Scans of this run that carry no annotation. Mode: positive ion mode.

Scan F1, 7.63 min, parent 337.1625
m/z 81.0352 ... 1, 81.0710 ... 2, 93.0671 ... 1, 115.0367 ... 1, 117.0714 ... 1, 122.0710 ... 2, 139.1113 ... 2, 141.0572 ... 1, 150.1010 ... 1, 163.0741 ... 2, 167.0739 ... 2, 177.0891 ... 1, 178.1013 ... 2, 182.9796 ... 1, 183.1178 ... 1, 189.0888 ... 1, 189.1674 ... 1, 193.0879 ... 1, 203.1099 ... 1, 206.1584 ... 1, 215.1043 ... 1, 244.1261 ... 1, 251.1306 ... 1, 265.0540 ... 1, 277.2427 ... 1, 281.0996 ... 2, 287.1968 ... 1, 293.1158 ... 1, 297.0628 ... 1, 300.2049 ... 1, 317.2125 ... 2, 318.2123 ... 1, 335.2192 ... 20, 337.1619 ... 100.

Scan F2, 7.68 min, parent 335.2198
m/z 94.0721 ... 2, 101.0599 ... 2, 107.0847 ... 2, 111.0450 ... 3, 116.0173 ... 2, 126.0230 ... 2, 129.0703 ... 3, 131.0464 ... 2, 132.9549 ... 2, 141.0177 ... 3, 149.0596 ... 2, 149.1334 ... 2, 165.1240 ... 2, 169.0852 ... 2, 173.1102 ... 2, 174.9928 ... 2, 187.0638 ... 2, 193.0829 ... 2, 204.1347 ... 3, 213.0920 ... 3, 213.1164 ... 2, 221.1148 ... 2, 240.1029 ... 2, 245.0702 ... 2, 249.1157 ... 2, 259.2198 ... 3, 262.1454 ... 3, 273.1499 ... 2, 277.1317 ... 2, 277.1748 ... 4, 277.2079 ... 2, 289.0597 ... 2, 297.1360 ... 2, 304.0861 ... 2, 333.1967 ... 4, 335.2191 ... 100.

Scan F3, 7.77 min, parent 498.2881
m/z 124.9991 ... 6, 126.0226 ... 58, 127.0243 ... 5, 128.0184 ... 5, 130.0656 ... 5, 159.1154 ... 5, 161.1330 ... 8, 173.1309 ... 9, 175.1136 ... 5, 184.0752 ... 53, 185.0762 ... 11, 185.1344 ... 7, 187.1513 ... 11, 199.1480 ... 6, 202.1328 ... 5, 207.1367 ... 5, 208.0640 ... 7, 213.1661 ... 10, 227.1451 ... 6, 239.1665 ... 5, 261.1862 ... 5, 277.2026 ... 6, 311.2662 ... 5, 319.2405 ... 9, 337.2534 ... 25, 353.2225 ... 6, 355.2603 ... 27, 462.2655 ... 32, 463.2628 ... 7, 464.2919 ... 6, 480.2784 ... 100, 481.2838 ... 28, 482.2776 ... 20, 495.3281 ... 6, 496.3269 ... 6, 498.2905 ... 42.

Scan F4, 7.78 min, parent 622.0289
m/z 148.0050 ... 14, 149.0051 ... 2, 167.9376 ... 2, 184.0746 ... 3, 208.9706 ... 1, 227.9221 ... 3, 228.9241 ... 3, 229.9200 ... 2, 245.9364 ... 3, 247.9310 ... 3, 267.9370 ... 2, 269.9360 ... 5, 285.9531 ... 2, 287.9476 ... 3, 288.9917 ... 1, 289.9445 ... 4, 291.9460 ... 2, 309.9518 ... 2, 331.9489 ... 3, 349.9656 ... 1, 393.9710 ... 2, 413.9797 ... 2, 455.9917 ... 2, 475.9967 ... 2, 477.9911 ... 4, 484.2502 ... 3, 502.2584 ... 6, 503.2514 ... 2, 520.2693 ... 5, 521.2701 ... 4, 540.0065 ... 6, 558.0243 ... 2, 602.3530 ... 2, 603.3559 ... 2, 620.3610 ... 11, 622.0289 ... 100.

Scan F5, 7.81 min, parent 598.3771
m/z 126.0228 ... 57, 147.1206 ... 5, 159.1165 ... 8, 161.1312 ... 9, 199.1527 ... 5, 208.0654 ... 6, 215.1782 ... 5, 227.1821 ... 4, 319.2411 ... 5, 337.2540 ... 23, 338.2604 ... 7, 355.2630 ... 14, 367.3422 ... 4, 385.3443 ... 17, 386.3515 ... 5, 462.2646 ... 28, 463.2695 ... 14, 480.2780 ... 100, 481.2846 ... 29, 482.2769 ... 13, 498.2916 ... 12, 561.3843 ... 6.

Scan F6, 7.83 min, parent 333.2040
m/z 79.0576 ... 4, 98.9860 ... 4, 99.0826 ... 4, 109.0651 ... 6, 131.0507 ... 3, 147.1136 ... 3, 149.0113 ... 4, 149.0610 ... 4, 149.0920 ... 5, 149.1423 ... 3, 154.0627 ... 8, 163.0749 ... 8, 165.0513 ... 4, 166.1004 ... 4, 181.0554 ... 12, 182.0598 ... 7, 183.0447 ... 4, 185.1348 ... 3, 199.0568 ... 4, 200.0602 ... 3, 201.0756 ... 6, 205.0408 ... 4, 207.1126 ... 4, 211.0742 ... 5, 213.1626 ... 3, 237.0745 ... 3, 246.0429 ... 3, 246.9790 ... 4, 255.0311 ... 4, 255.1118 ... 4, 295.1568 ... 4, 303.1363 ... 5, 317.2298 ... 5, 323.0355 ... 4, 331.1928 ... 5, 333.2035 ... 100.

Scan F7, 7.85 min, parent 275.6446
m/z 79.0544 ... 36, 81.0700 ... 71, 86.0978 ... 34, 93.0684 ... 42, 95.0781 ... 40, 104.1083 ... 34, 107.0240 ... 43, 107.0879 ... 40, 131.9520 ... 31, 137.1286 ... 33, 145.0944 ... 30, 166.0593 ... 32, 169.1976 ... 37, 177.1262 ... 72, 184.0718 ... 77, 189.0028 ... 35, 196.9318 ... 64, 197.0446 ... 38, 205.1116 ... 32, 206.9222 ... 47, 210.9033 ... 32, 214.9391 ... 98, 218.1050 ... 42, 223.1278 ... 40, 229.0432 ... 32, 237.2186 ... 73, 237.9938 ... 41, 240.0100 ... 31, 240.1037 ... 81, 240.9576 ... 35, 252.9626 ... 31, 256.0028 ... 94, 263.9393 ... 34, 266.1210 ... 37, 270.9629 ... 100, 274.1337 ... 41.

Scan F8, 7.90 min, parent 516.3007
m/z 104.1079 ... 42, 124.9982 ... 10, 126.0215 ... 51, 129.0647 ... 9, 159.1170 ... 10, 169.1055 ... 11, 175.1114 ... 20, 177.1300 ... 11, 184.0746 ... 75, 185.0798 ... 10, 186.1398 ... 16, 199.1475 ... 8, 208.0656 ... 15, 209.1320 ... 13, 213.1252 ... 9, 227.1476 ... 10, 227.1729 ... 9, 245.1944 ... 8, 319.2373 ... 9, 333.1046 ... 10, 337.2559 ... 16, 343.1282 ... 9, 368.1918 ... 8, 373.2831 ... 10, 415.2198 ... 8, 456.3325 ... 12, 457.2322 ... 26, 462.2682 ... 100, 463.2696 ... 42, 464.2654 ... 14, 480.2776 ... 66, 481.2798 ... 8, 498.3000 ... 10, 513.3078 ... 11, 514.2690 ... 12, 516.2964 ... 11.

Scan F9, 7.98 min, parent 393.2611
m/z 83.0470 ... 14, 86.0967 ... 19, 93.0685 ... 10, 97.0668 ... 14, 97.1031 ... 11, 110.0408 ... 13, 116.0694 ... 10, 117.0766 ... 12, 123.0804 ... 12, 124.9959 ... 13, 135.0435 ... 11, 137.0506 ... 15, 149.0276 ... 30, 155.0694 ... 12, 161.0541 ... 14, 163.0075 ... 15, 184.0738 ... 35, 185.1125 ... 10, 189.0154 ... 15, 234.1633 ... 10, 241.1954 ... 13, 272.0976 ... 11, 280.1495 ... 13, 289.1528 ... 12, 301.1290 ... 10, 301.2365 ... 11, 307.1744 ... 10, 335.1775 ... 15, 344.0847 ... 14, 351.1848 ... 13, 362.1431 ... 10, 364.1904 ... 10, 373.2304 ... 11, 385.1218 ... 16, 391.2550 ... 23, 393.2628 ... 100.

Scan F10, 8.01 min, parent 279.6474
m/z 83.0868 ... 6, 86.0980 ... 23, 104.1087 ... 32, 112.9922 ... 15, 118.9220 ... 9, 125.0005 ... 35, 133.0990 ... 11, 136.9319 ... 15, 154.9419 ... 8, 158.0402 ... 6, 162.9475 ... 8, 166.0643 ... 9, 167.0328 ... 4, 180.9573 ... 9, 181.0279 ... 16, 184.0737 ... 47, 185.0802 ... 4, 198.9688 ... 5, 210.0929 ... 4, 221.1208 ... 4, 237.0788 ... 4, 240.1003 ... 100, 241.1051 ... 7, 263.2348 ... 4, 271.1440 ... 12.

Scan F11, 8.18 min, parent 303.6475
m/z 86.1002 ... 12, 91.0518 ... 8, 93.0815 ... 8, 103.0531 ... 9, 104.1089 ... 34, 109.1005 ... 8, 112.9905 ... 18, 115.0773 ... 10, 118.9225 ... 13, 127.0727 ... 9, 128.0630 ... 13, 130.0228 ... 9, 133.1032 ... 15, 135.9213 ... 9, 162.9464 ... 19, 172.9524 ... 10, 174.1389 ... 8, 180.9550 ... 8, 184.0753 ... 100, 187.1485 ... 10, 206.9337 ... 10, 207.0379 ... 8, 210.9706 ... 8, 213.2417 ... 8, 215.1760 ... 8, 216.9789 ... 9, 229.1387 ... 9, 231.8621 ... 8, 235.0367 ... 12, 240.0962 ... 24, 241.1200 ... 11, 267.1343 ... 8, 271.1891 ... 10, 283.2810 ... 12, 284.3033 ... 12, 295.1460 ... 9.

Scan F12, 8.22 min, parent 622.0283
m/z 118.0931 ... 2, 121.1055 ... 3, 126.0223 ... 6, 159.1203 ... 2, 159.9093 ... 2, 162.9475 ... 2, 184.0759 ... 7, 186.9586 ... 2, 206.9697 ... 2, 212.9097 ... 2, 227.9274 ... 5, 228.9097 ... 3, 229.9210 ... 3, 236.9859 ... 2, 240.1028 ... 2, 243.9433 ... 3, 245.9372 ... 5, 247.9332 ... 2, 254.9244 ... 2, 267.9403 ... 4, 269.9408 ... 2, 274.9345 ... 3, 285.9514 ... 2, 329.9582 ... 6, 351.9635 ... 3, 393.9720 ... 5, 413.9753 ... 4, 477.9944 ... 3, 480.2416 ... 2, 480.2904 ... 5, 515.3076 ... 3, 515.8138 ... 2, 540.0034 ... 11, 558.0199 ... 5, 620.3533 ... 3, 622.0284 ... 100.

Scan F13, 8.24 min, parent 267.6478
m/z 86.0981 ... 44, 104.9858 ... 4, 112.9925 ... 12, 118.9210 ... 5, 123.1181 ... 4, 125.0004 ... 28, 131.0045 ... 4, 135.9248 ... 6, 136.9324 ... 13, 154.9452 ... 7, 155.1414 ... 5, 162.9459 ... 10, 166.0642 ... 10, 167.0462 ... 5, 180.9585 ... 10, 181.0277 ... 15, 184.0741 ... 93, 190.9722 ... 4, 198.9654 ... 10, 210.9730 ... 6, 213.0773 ... 5, 213.1693 ... 6, 215.0909 ... 5, 236.9887 ... 4, 240.0382 ... 6, 240.0998 ... 100, 241.1006 ... 12, 244.0304 ... 4, 251.1291 ... 7, 258.0418 ... 5, 262.0798 ... 5.

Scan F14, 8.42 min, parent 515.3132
m/z 86.0981 ... 8, 104.1078 ... 61, 146.9822 ... 15, 162.9472 ... 11, 184.0734 ... 13, 313.2748 ... 19, 437.1982 ... 4, 449.2091 ... 4, 459.2478 ... 83, 460.2487 ... 11, 462.2687 ... 6, 463.2689 ... 4, 478.3325 ... 9, 480.2746 ... 4, 485.7733 ... 6, 515.3126 ... 100.

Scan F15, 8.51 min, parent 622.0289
m/z 125.0004 ... 3, 165.0913 ... 20, 184.0742 ... 48, 185.0786 ... 4, 267.9407 ... 2, 269.9374 ... 3, 274.9359 ... 2, 287.9456 ... 2, 289.9426 ... 2, 290.9235 ... 2, 331.9543 ... 2, 475.9957 ... 3, 477.9850 ... 2, 540.0071 ... 7, 541.0071 ... 3, 558.0259 ... 3, 622.0296 ... 100.

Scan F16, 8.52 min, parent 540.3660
m/z 86.0980 ... 5, 104.1081 ... 46, 124.9998 ... 10, 184.0735 ... 82, 185.0756 ... 4, 258.1116 ... 4, 522.3536 ... 4, 540.3646 ... 100.

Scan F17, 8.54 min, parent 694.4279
m/z 125.0007 ... 6, 184.0742 ... 100, 185.0768 ... 5, 658.4074 ... 17, 659.4125 ... 9, 692.4144 ... 10, 694.4297 ... 12.

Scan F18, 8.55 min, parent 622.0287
m/z 86.0980 ... 10, 124.9991 ... 6, 184.0739 ... 97, 185.0777 ... 9, 246.9182 ... 4, 540.0057 ... 12, 619.3759 ... 7, 620.3778 ... 7, 622.0271 ... 100.

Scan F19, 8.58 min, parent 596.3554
m/z 86.0971 ... 4, 125.0004 ... 9, 184.0739 ... 100, 185.0773 ... 5, 596.3552 ... 61.

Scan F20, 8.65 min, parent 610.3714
m/z 86.0971 ... 5, 125.0000 ... 11, 184.0740 ... 100, 185.0782 ... 6, 317.2092 ... 23, 318.2404 ... 9, 610.3707 ... 58.

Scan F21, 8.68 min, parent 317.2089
m/z 97.1049 ... 2, 105.0344 ... 6, 112.0426 ... 4, 137.0588 ... 4, 155.1091 ... 5, 158.9897 ... 3, 169.0864 ... 3, 169.1066 ... 3, 185.1333 ... 3, 186.1112 ... 3, 189.1474 ... 2, 201.0890 ... 5, 209.0000 ... 3, 211.0565 ... 2, 213.0872 ... 3, 219.2067 ... 4, 239.0914 ... 6, 244.0238 ... 3, 244.0985 ... 2, 245.0471 ... 2, 258.1957 ... 4, 260.1423 ... 5, 260.8145 ... 5, 277.0847 ... 5, 277.1450 ... 4, 277.2169 ... 4, 284.1638 ... 8, 286.3209 ... 3, 293.1618 ... 5, 295.1886 ... 3, 300.0433 ... 4, 312.0099 ... 2, 315.1591 ... 3, 317.2076 ... 100.

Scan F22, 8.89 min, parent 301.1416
m/z 79.0517 ... 2, 81.0684 ... 3, 93.0708 ... 5, 105.0755 ... 3, 109.0983 ... 3, 117.0700 ... 3, 119.0848 ... 8, 129.0688 ... 8, 131.0030 ... 3, 131.0842 ... 3, 137.0957 ... 3, 139.0761 ... 3, 145.1017 ... 5, 147.1195 ... 6, 149.1300 ... 3, 151.1502 ... 3, 159.1156 ... 3, 161.0869 ... 2, 161.1337 ... 3, 183.1159 ... 6, 189.1729 ... 4, 198.0933 ... 3, 201.1687 ... 6, 205.0531 ... 3, 207.1356 ... 5, 207.1737 ... 3, 219.1411 ... 3, 219.1823 ... 6, 247.1721 ... 4, 261.1893 ... 3, 267.2119 ... 5, 275.1482 ... 3, 281.2509 ... 3, 291.1701 ... 6, 298.0784 ... 3, 301.1411 ... 100.

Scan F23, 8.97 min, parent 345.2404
m/z 81.0713 ... 12, 86.1022 ... 7, 94.0639 ... 8, 97.0993 ... 7, 111.0861 ... 7, 111.1171 ... 9, 114.9550 ... 7, 125.0018 ... 14, 135.1080 ... 9, 139.0048 ... 7, 141.0217 ... 13, 159.1189 ... 13, 163.0760 ... 9, 165.1267 ... 7, 167.0028 ... 16, 173.1445 ... 10, 183.1186 ... 12, 184.0058 ... 8, 184.0787 ... 19, 187.0285 ... 16, 195.0306 ... 21, 207.1296 ... 7, 209.1294 ... 8, 213.0466 ... 25, 215.1769 ... 7, 223.0363 ... 7, 225.9792 ... 7, 249.0699 ... 28, 296.0544 ... 8, 302.1431 ... 8, 315.1341 ... 7, 316.6617 ... 7, 329.2629 ... 8, 332.6743 ... 9, 343.2173 ... 27, 345.2430 ... 100.

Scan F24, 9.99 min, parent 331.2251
m/z 77.0061 ... 5, 125.0626 ... 6, 146.9893 ... 6, 185.0756 ... 2, 195.0494 ... 3, 201.1273 ... 2, 207.0536 ... 4, 223.1171 ... 4, 235.0304 ... 3, 240.2656 ... 11, 259.1543 ... 5, 299.2588 ... 4, 312.1466 ... 4, 326.1592 ... 2, 331.2272 ... 100.

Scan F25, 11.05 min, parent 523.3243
m/z 104.1089 ... 1, 121.0657 ... 1, 155.0153 ... 1, 184.0735 ... 4, 467.2606 ... 2, 520.3438 ... 1, 521.3083 ... 12, 523.3244 ... 100.

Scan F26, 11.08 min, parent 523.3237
m/z 81.0709 ... 1, 86.0980 ... 1, 125.0010 ... 2, 137.0961 ... 1, 161.9916 ... 1, 184.0741 ... 3, 185.0748 ... 1, 203.1026 ... 1, 226.0947 ... 1, 237.1124 ... 1, 245.0970 ... 1, 279.0886 ... 1, 297.1363 ... 1, 347.1798 ... 1, 352.2903 ... 1, 357.7202 ... 1, 394.1417 ... 1, 464.1449 ... 1, 465.2284 ... 1, 466.4067 ... 1, 467.2630 ... 2, 468.2765 ... 1, 478.3134 ... 1, 486.4048 ... 1, 520.3531 ... 1, 521.3116 ... 17, 523.3244 ... 100.

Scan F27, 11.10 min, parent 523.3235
m/z 521.3079 ... 100, 523.3261 ... 27.

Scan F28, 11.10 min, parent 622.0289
m/z 275.2729 ... 5, 293.2839 ... 11, 310.3113 ... 100, 311.3148 ... 23, 622.0283 ... 8.

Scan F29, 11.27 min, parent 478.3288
m/z 85.0651 ... 8, 121.0133 ... 11, 125.0025 ... 12, 145.0654 ... 11, 145.1003 ... 13, 179.0837 ... 16, 181.1025 ... 20, 181.1258 ... 12, 183.0825 ... 9, 184.0710 ... 22, 205.0925 ... 11, 209.0576 ... 10, 209.0956 ... 13, 211.0756 ... 34, 227.1179 ... 15, 228.9986 ... 10, 239.2383 ... 9, 255.1028 ... 68, 256.1075 ... 35, 274.0950 ... 11, 274.9850 ... 10, 297.0086 ... 8, 299.1642 ... 11, 309.1208 ... 15, 329.1786 ... 59, 330.1738 ... 15, 337.2740 ... 8, 374.2259 ... 11, 384.3106 ... 12, 400.1814 ... 13, 415.4496 ... 11, 419.2580 ... 8, 435.1635 ... 8, 443.8355 ... 12, 447.3060 ... 8, 478.3284 ... 100.

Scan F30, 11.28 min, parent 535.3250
m/z 82.0680 ... 1, 108.0887 ... 1, 136.0496 ... 1, 151.0692 ... 1, 165.0903 ... 1, 179.1071 ... 1, 184.0750 ... 3, 201.0036 ... 1, 223.0605 ... 1, 254.0789 ... 1, 261.1322 ... 1, 283.2630 ... 1, 293.2148 ... 1, 294.9902 ... 1, 328.2117 ... 1, 337.2682 ... 1, 339.2047 ... 1, 367.1870 ... 1, 371.0205 ... 1, 371.0851 ... 1, 399.7631 ... 1, 400.1809 ... 1, 418.2421 ... 1, 423.9137 ... 2, 460.2442 ... 1, 466.2171 ... 1, 477.7822 ... 1, 479.2610 ... 3, 503.4070 ... 1, 506.3441 ... 1, 518.5121 ... 1, 528.3448 ... 1, 528.5486 ... 1, 533.1315 ... 1, 533.7894 ... 1, 535.3234 ... 100.

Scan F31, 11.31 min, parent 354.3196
m/z 75.0298 ... 20, 77.0073 ... 30, 97.1001 ... 13, 99.0310 ... 10, 99.0643 ... 37, 101.0402 ... 22, 102.0374 ... 12, 107.0525 ... 10, 109.0473 ... 9, 113.0815 ... 38, 114.0797 ... 13, 115.0827 ... 8, 121.0686 ... 18, 124.9977 ... 7, 131.0912 ... 27, 136.0822 ... 8, 147.0868 ... 34, 149.1050 ... 13, 153.1605 ... 15, 161.1366 ... 13, 176.9941 ... 9, 179.1315 ... 15, 207.1388 ... 8, 208.1377 ... 11, 230.1456 ... 10, 265.2167 ... 7, 294.2844 ... 9, 295.2792 ... 25, 313.2948 ... 41, 314.2821 ... 11, 317.2403 ... 15, 331.3045 ... 100, 332.3043 ... 28, 333.3035 ... 13, 350.3302 ... 8, 354.3183 ... 75.

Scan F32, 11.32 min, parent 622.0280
m/z 89.0609 ... 2, 101.0617 ... 2, 131.1131 ... 3, 147.1039 ... 2, 161.1057 ... 3, 168.9726 ... 2, 173.1308 ... 2, 184.0716 ... 9, 190.9755 ... 2, 192.1129 ... 3, 212.1267 ... 3, 241.9680 ... 3, 243.9518 ... 2, 245.9353 ... 11, 247.9337 ... 4, 248.9114 ... 3, 249.9664 ... 3, 267.9423 ... 4, 269.9385 ... 3, 272.1223 ... 2, 274.9318 ... 3, 287.9475 ... 7, 290.9269 ... 2, 291.2180 ... 2, 293.2007 ... 2, 330.9684 ... 2, 336.9566 ... 3, 350.9450 ... 3, 367.2267 ... 2, 414.9630 ... 4, 431.2804 ... 2, 475.9887 ... 2, 477.9790 ... 3, 479.3279 ... 3, 540.0048 ... 3, 622.0319 ... 100.

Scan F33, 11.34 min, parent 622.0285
m/z 115.0577 ... 2, 161.1143 ... 2, 165.9449 ... 2, 170.1175 ... 3, 170.9687 ... 2, 184.0792 ... 5, 207.1289 ... 2, 208.0444 ... 3, 210.9185 ... 4, 227.1381 ... 3, 227.9637 ... 2, 231.9139 ... 2, 240.0995 ... 2, 246.9242 ... 3, 246.9549 ... 2, 247.9310 ... 2, 269.9351 ... 4, 285.9559 ... 2, 290.9250 ... 2, 309.9569 ... 3, 311.9519 ... 2, 319.1947 ... 2, 331.9553 ... 4, 367.2526 ... 3, 373.9611 ... 2, 393.9706 ... 3, 413.9733 ... 3, 415.6966 ... 2, 455.9884 ... 4, 457.9977 ... 3, 458.9657 ... 2, 478.3230 ... 2, 540.0060 ... 11, 614.8143 ... 2, 619.3843 ... 3, 622.0283 ... 100.

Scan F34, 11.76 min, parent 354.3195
m/z 75.0275 ... 10, 77.0066 ... 8, 89.0426 ... 5, 95.0176 ... 5, 99.0641 ... 10, 101.0445 ... 7, 111.0624 ... 10, 113.0784 ... 13, 117.0730 ... 11, 121.0680 ... 5, 129.0802 ... 4, 131.0888 ... 11, 145.1052 ... 4, 147.0835 ... 14, 295.2777 ... 5, 313.2945 ... 26, 314.2937 ... 12, 331.3035 ... 100, 332.3091 ... 18, 333.3026 ... 4, 349.3206 ... 10, 354.3211 ... 49.

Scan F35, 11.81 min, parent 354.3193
m/z 75.0269 ... 14, 77.0077 ... 8, 85.0530 ... 5, 111.0612 ... 5, 117.0791 ... 5, 145.1054 ... 8, 147.0817 ... 5, 251.2737 ... 4, 303.2752 ... 5, 312.3270 ... 100, 313.2910 ... 16, 313.3286 ... 28, 314.3350 ... 4, 331.3019 ... 43, 332.3067 ... 12.

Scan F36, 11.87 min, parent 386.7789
m/z 86.0957 ... 4, 125.0014 ... 6, 151.1111 ... 7, 179.1451 ... 8, 184.0743 ... 100, 185.0756 ... 6, 277.2169 ... 10, 386.7799 ... 27.

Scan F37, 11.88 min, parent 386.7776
m/z 75.0441 ... 4, 79.0556 ... 8, 86.0988 ... 6, 91.0572 ... 4, 95.0886 ... 7, 107.0852 ... 6, 125.0000 ... 13, 127.1305 ... 4, 129.0694 ... 4, 151.1116 ... 5, 161.9663 ... 5, 162.0991 ... 5, 163.1456 ... 7, 175.1441 ... 4, 179.1441 ... 5, 184.0739 ... 100, 185.0742 ... 10, 231.1721 ... 4, 277.2179 ... 19, 295.2363 ... 6, 351.2626 ... 5, 367.3573 ... 5, 378.1936 ... 4, 386.7813 ... 36.

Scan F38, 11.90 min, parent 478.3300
m/z 86.0971 ... 100, 103.0931 ... 47, 104.1035 ... 30, 136.0746 ... 45, 140.9863 ... 34, 149.9873 ... 34, 163.0179 ... 54, 166.7962 ... 47, 177.0340 ... 53, 178.9993 ... 53, 184.0770 ... 84, 245.1185 ... 46, 267.0635 ... 18, 295.1515 ... 28, 318.9072 ... 42, 337.2884 ... 46, 338.2807 ... 24, 389.1200 ... 19, 401.3361 ... 51, 413.9774 ... 57, 419.2543 ... 41, 459.2517 ... 31, 462.2693 ... 38, 468.0010 ... 20, 475.3736 ... 36, 475.4050 ... 61, 476.3728 ... 43.

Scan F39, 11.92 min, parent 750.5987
m/z 125.0001 ... 9, 184.0743 ... 100, 185.0782 ... 5, 361.2745 ... 5, 392.2929 ... 5, 748.5844 ... 6, 750.6017 ... 21.

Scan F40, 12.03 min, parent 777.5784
m/z 125.0007 ... 7, 184.0742 ... 100, 185.0772 ... 16, 773.5520 ... 22, 774.5551 ... 15, 775.5605 ... 4.

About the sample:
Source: Mus musculus
Mass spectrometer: maXis 4G
Preparation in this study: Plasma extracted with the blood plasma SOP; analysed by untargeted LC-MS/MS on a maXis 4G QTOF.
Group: germ-free mouse
Data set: Nobel twin study blood plasma
MassIVE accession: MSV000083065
